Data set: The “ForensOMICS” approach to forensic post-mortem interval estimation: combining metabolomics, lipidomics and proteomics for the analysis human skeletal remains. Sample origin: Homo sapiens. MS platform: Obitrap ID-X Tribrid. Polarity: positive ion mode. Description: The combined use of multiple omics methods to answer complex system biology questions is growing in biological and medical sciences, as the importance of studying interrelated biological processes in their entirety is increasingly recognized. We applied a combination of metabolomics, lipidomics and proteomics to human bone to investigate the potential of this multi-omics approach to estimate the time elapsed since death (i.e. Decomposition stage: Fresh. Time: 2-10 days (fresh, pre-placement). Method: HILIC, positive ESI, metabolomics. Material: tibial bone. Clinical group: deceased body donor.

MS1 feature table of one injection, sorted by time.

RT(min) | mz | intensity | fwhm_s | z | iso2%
10.44 | 437.2110 | 1.6e5 | 5 | 1 | -
10.44 | 511.2496 | 7.6e4 | 9 | - | -
10.44 | 394.1690 | 5.9e4 | 4 | - | -
10.45 | 287.2181 | 1.7e5 | 7 | 1 | -
10.46 | 225.0950 | 1.4e5 | 5 | - | -
10.46 | 200.1750 | 7.1e4 | 4 | - | -
10.46 | 480.2168 | 6.0e4 | 5 | - | -
10.47 | 663.3163 | 7.2e4 | 4 | 1 | -
10.47 | 607.2791 | 6.6e4 | 5 | - | -
10.47 | 409.1802 | 6.5e4 | 6 | - | -
10.48 | 189.0864 | 1.2e5 | 5 | - | -
10.50 | 130.1586 | 3.5e5 | 17 | - | -
10.50 | 152.0371 | 3.4e5 | 4 | - | -
10.50 | 242.0061 | 3.2e5 | 4 | - | -
10.50 | 263.9880 | 1.6e5 | 4 | - | -
10.50 | 255.1055 | 1.2e5 | 5 | - | -
10.50 | 603.2842 | 8.8e4 | 4 | 1 | -
10.50 | 527.9030 | 8.4e4 | 2 | - | -
10.50 | 813.5706 | 7.9e4 | 11 | - | -
10.50 | 512.3288 | 7.1e4 | 5 | - | -
10.50 | 461.0239 | 6.8e4 | 2 | - | -
10.53 | 378.1743 | 2.2e5 | 5 | 1 | -
10.53 | 356.1921 | 1.1e5 | 4 | - | -
10.54 | 281.1211 | 1.1e5 | 5 | - | -
10.55 | 414.2818 | 6.4e4 | 5 | - | -
10.56 | 365.1051 | 7.9e4 | 3 | - | -
10.57 | 125.9858 | 2.0e5 | 7 | - | -
10.59 | 501.2445 | 2.8e5 | 5 | 1 | 7
10.60 | 222.0753 | 6.3e4 | 4 | - | -
10.61 | 317.1922 | 1.5e5 | 6 | 1 | -
10.61 | 288.9210 | 1.3e5 | 17 | - | -
10.61 | 577.3074 | 6.5e4 | 5 | 1 | -
10.62 | 173.4591 | 7.1e4 | 4 | - | -
10.63 | 511.2495 | 6.7e4 | 4 | - | -
10.64 | 283.1869 | 2.4e5 | 5 | 1 | -
10.64 | 659.9816 | 2.0e5 | 6 | - | -
10.64 | 510.2658 | 8.2e4 | 5 | 1 | -
10.64 | 286.1389 | 7.8e4 | 6 | - | -
10.64 | 378.2246 | 7.7e4 | 5 | - | -
10.64 | 173.4630 | 7.6e4 | 5 | - | -
